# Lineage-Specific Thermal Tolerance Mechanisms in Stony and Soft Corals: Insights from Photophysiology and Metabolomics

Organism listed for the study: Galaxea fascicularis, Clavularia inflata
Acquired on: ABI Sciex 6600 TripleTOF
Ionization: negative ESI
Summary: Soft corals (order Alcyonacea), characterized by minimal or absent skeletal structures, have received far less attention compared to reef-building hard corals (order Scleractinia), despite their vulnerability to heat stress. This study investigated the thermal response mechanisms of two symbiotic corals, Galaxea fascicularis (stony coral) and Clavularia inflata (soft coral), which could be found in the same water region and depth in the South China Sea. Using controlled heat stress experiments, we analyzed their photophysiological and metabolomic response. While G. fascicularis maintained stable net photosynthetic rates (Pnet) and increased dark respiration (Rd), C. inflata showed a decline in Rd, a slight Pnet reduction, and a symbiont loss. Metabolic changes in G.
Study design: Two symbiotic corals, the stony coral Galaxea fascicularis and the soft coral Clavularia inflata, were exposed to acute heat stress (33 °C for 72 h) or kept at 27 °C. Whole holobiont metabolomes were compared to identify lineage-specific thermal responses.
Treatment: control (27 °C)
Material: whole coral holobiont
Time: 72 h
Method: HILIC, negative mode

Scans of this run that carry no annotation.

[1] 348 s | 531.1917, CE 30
531.222|100%;
531.274|56%

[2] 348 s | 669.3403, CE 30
669.296|100%

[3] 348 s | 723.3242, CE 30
620.825|100%

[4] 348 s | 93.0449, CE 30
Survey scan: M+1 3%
66.038|84%;
93.048|100%

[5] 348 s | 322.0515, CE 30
116.046|36%;
148.004|55%;
317.065|100%

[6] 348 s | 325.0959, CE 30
60.017|42%;
81.045|25%;
99.026|54%;
149.073|100%

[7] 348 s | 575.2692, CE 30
487.210|16%;
531.231|100%

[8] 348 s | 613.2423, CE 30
478.240|17%;
586.214|100%;
586.240|47%;
586.275|13%;
613.243|7%

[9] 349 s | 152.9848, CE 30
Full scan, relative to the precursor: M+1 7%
71.013|18%;
80.964|100%;
80.973|19%

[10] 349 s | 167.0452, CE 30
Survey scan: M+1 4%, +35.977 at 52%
120.941|100%

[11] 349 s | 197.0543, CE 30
59.014|42%;
94.048|10%;
101.004|15%;
119.016|37%;
126.054|100%;
136.941|7%;
161.891|12%;
178.982|47%

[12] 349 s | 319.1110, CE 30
71.010|12%;
72.993|33%;
81.952|6%;
82.965|29%;
91.043|6%;
96.977|19%;
100.081|17%;
101.022|6%;
125.028|12%;
136.969|12%;
147.030|57%;
150.997|33%;
154.981|14%;
155.046|32%;
164.988|5%;
166.984|35%;
169.005|8%;
208.991|15%;
220.087|9%;
227.005|100%;
248.115|42%;
317.053|17%

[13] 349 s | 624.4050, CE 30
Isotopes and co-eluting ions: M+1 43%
624.375|28%;
624.403|34%;
624.418|100%

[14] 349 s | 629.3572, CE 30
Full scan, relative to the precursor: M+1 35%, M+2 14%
284.140|19%;
411.221|61%;
567.328|54%;
585.324|18%;
585.340|100%;
611.378|37%

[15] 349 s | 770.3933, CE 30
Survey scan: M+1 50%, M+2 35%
770.287|14%;
770.389|45%;
770.417|100%

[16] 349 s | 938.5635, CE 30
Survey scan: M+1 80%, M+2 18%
938.535|24%;
938.569|100%;
938.610|5%

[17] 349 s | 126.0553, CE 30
41.999|100%

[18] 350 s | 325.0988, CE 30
59.013|25%;
149.072|81%;
186.915|90%;
230.014|100%

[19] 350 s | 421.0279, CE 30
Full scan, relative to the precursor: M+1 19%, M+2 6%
59.016|5%;
128.039|17%;
164.074|22%;
164.988|6%;
200.919|6%;
204.975|31%;
225.008|100%;
240.910|13%;
257.091|17%;
288.981|7%;
339.039|20%;
361.003|29%;
403.007|28%;
403.022|22%;
421.030|66%

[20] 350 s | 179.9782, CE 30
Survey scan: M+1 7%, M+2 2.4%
59.017|100%

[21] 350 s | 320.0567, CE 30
61.987|1%;
72.993|8%;
82.962|20%;
100.079|7%;
148.033|7%;
226.003|14%;
228.007|11%;
228.013|6%;
249.111|6%;
249.126|12%;
320.054|100%

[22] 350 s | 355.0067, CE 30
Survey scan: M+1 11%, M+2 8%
122.975|100%;
169.005|10%;
186.033|77%

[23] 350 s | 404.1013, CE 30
61.988|100%;
149.072|9%;
164.064|9%;
319.051|4%

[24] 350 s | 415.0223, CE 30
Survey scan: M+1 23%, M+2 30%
61.988|17%;
164.986|13%;
178.935|10%;
220.943|11%;
262.955|8%;
317.033|9%;
317.055|100%;
354.989|14%;
355.005|19%;
396.857|25%

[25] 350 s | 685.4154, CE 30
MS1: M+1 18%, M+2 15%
641.383|22%;
641.412|6%;
685.420|100%

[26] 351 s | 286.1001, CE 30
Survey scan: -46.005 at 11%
59.015|100%;
96.045|64%

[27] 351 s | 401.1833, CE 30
59.012|23%;
61.987|10%;
88.038|42%;
113.020|13%;
122.977|9%;
127.050|27%;
128.039|27%;
130.085|14%;
145.061|100%;
159.073|36%;
201.093|40%;
201.105|6%;
204.974|6%;
223.112|12%;
241.118|19%;
319.053|69%;
344.147|30%

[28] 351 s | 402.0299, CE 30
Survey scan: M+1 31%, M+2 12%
183.080|4%;
224.999|8%;
242.065|23%;
317.054|100%

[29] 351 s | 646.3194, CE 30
572.330|24%;
602.348|100%;
628.304|26%

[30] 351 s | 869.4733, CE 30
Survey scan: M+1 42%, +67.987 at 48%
851.458|66%;
869.486|100%
